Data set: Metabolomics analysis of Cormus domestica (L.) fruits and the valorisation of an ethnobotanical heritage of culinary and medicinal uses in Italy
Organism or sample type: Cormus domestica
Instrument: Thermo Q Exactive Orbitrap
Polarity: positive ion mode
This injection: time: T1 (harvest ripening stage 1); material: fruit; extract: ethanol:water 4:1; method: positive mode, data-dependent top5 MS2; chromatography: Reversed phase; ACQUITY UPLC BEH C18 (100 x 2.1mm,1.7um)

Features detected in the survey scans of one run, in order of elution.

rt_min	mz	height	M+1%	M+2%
5.95	472.8477	9.1e5	-	-
5.95	219.1016	8.8e5	-	-
5.95	225.1093	8.8e5	-	-
5.95	149.0960	6.8e5	-	-
5.95	135.0803	6.7e5	-	-
5.97	172.2058	5.7e6	12	-
5.97	307.1515	1.1e6	-	-
5.97	352.2327	6.5e5	-	-
5.97	201.0884	5.9e5	-	-
5.97	246.2063	5.0e5	-	-
5.98	111.1167	1.8e6	-	-
5.98	309.1671	1.8e6	-	-
5.98	129.1272	1.6e6	-	-
5.98	297.1308	1.5e6	-	-
5.98	161.0959	1.4e6	-	-
5.98	261.1096	1.1e6	-	-
5.98	309.1906	8.4e5	-	-
5.99	463.2146	4.8e6	20	-
5.99	133.1011	8.4e5	-	-
5.99	441.2327	7.7e5	-	-
5.99	351.1777	7.3e5	-	-
5.99	393.1882	6.5e5	-	-
5.99	223.1690	5.8e5	-	-
6.01	167.0703	8.2e5	-	-
6.01	577.2253	6.3e5	-	-
6.02	171.1490	3.9e6	9	-
6.02	253.1408	3.2e6	13	-
6.02	242.2840	3.2e6	-	-
6.02	353.1569	2.9e6	-	-
6.02	279.1202	1.3e6	-	-
6.02	193.1310	1.1e6	-	-
6.02	140.0681	1.0e6	-	-
6.02	213.1595	8.2e5	-	-
6.02	139.9528	5.4e5	-	-
6.03	323.1464	3.5e6	15	-
6.03	149.0232	1.1e6	-	-
6.03	318.1910	6.9e5	-	-
6.03	395.2039	6.8e5	-	-
6.03	346.2223	6.6e5	-	-
6.03	217.0470	5.3e5	-	-
6.05	479.1183	5.6e6	25	-
6.05	340.2595	4.6e6	38	-
6.05	173.9848	3.2e6	-	-
6.05	351.2504	2.1e6	-	-
6.05	441.1730	2.1e6	-	-
6.05	317.0654	2.0e6	-	-
6.05	436.2176	1.0e6	-	-
6.05	332.0652	7.3e5	-	-
6.05	320.2067	5.3e5	-	-
6.06	625.1762	4.6e6	31	7
6.06	647.1580	4.3e6	30	-
6.06	427.7886	1.8e6	61	-
6.06	810.6063	8.3e5	-	-
6.06	345.1519	7.1e5	-	-
6.07	429.1730	1.6e6	-	-
6.07	348.2567	8.5e5	-	-
6.07	283.1878	7.0e5	-	-
6.09	227.1277	3.0e6	-	-
6.09	153.1273	2.3e6	-	-
6.09	347.1465	1.8e6	-	-
6.09	353.1934	1.3e6	-	-
6.09	211.1329	1.2e6	-	-
6.09	397.2195	7.5e5	-	-
6.09	334.2223	7.1e5	-	-
6.09	246.1699	5.6e5	-	-
6.10	260.1856	6.1e6	13	-
6.10	487.2147	4.6e6	22	-
6.10	326.2172	3.9e6	17	-
6.10	309.1907	3.8e6	-	-
6.10	147.1378	3.4e6	-	-
6.10	393.1429	2.7e6	-	-
6.10	281.1723	2.4e6	-	-
6.10	553.2618	1.4e6	-	-
6.10	343.1727	1.1e6	-	-
6.10	417.1096	1.0e6	-	-
6.10	253.0835	8.9e5	-	-
6.10	409.1154	8.1e5	-	-
6.10	377.1662	7.3e5	-	-
6.10	306.1910	5.6e5	-	-
6.10	354.2484	5.1e5	-	-
6.11	487.1937	5.0e6	28	-
6.11	115.0753	4.1e6	-	-
6.11	177.0884	4.1e6	-	-
6.11	97.0647	2.8e6	-	-
6.11	137.0960	2.2e6	-	-
6.11	121.1011	1.8e6	-	-
6.11	179.1068	1.1e6	-	-
6.11	133.0493	1.0e6	-	-
6.11	334.2739	6.8e5	-	-
6.11	157.0859	6.8e5	-	-
6.11	197.1145	5.8e5	-	-
6.13	399.1988	2.2e6	25	-
6.13	481.1591	2.0e6	-	-
6.13	115.0389	2.0e6	-	-
6.13	403.1936	1.2e6	-	-
6.13	295.1024	1.1e6	-	-
6.13	451.1257	7.1e5	-	-
6.13	443.2251	5.3e5	-	-
6.14	276.1805	2.7e6	-	-
6.14	381.1882	1.8e6	19	-
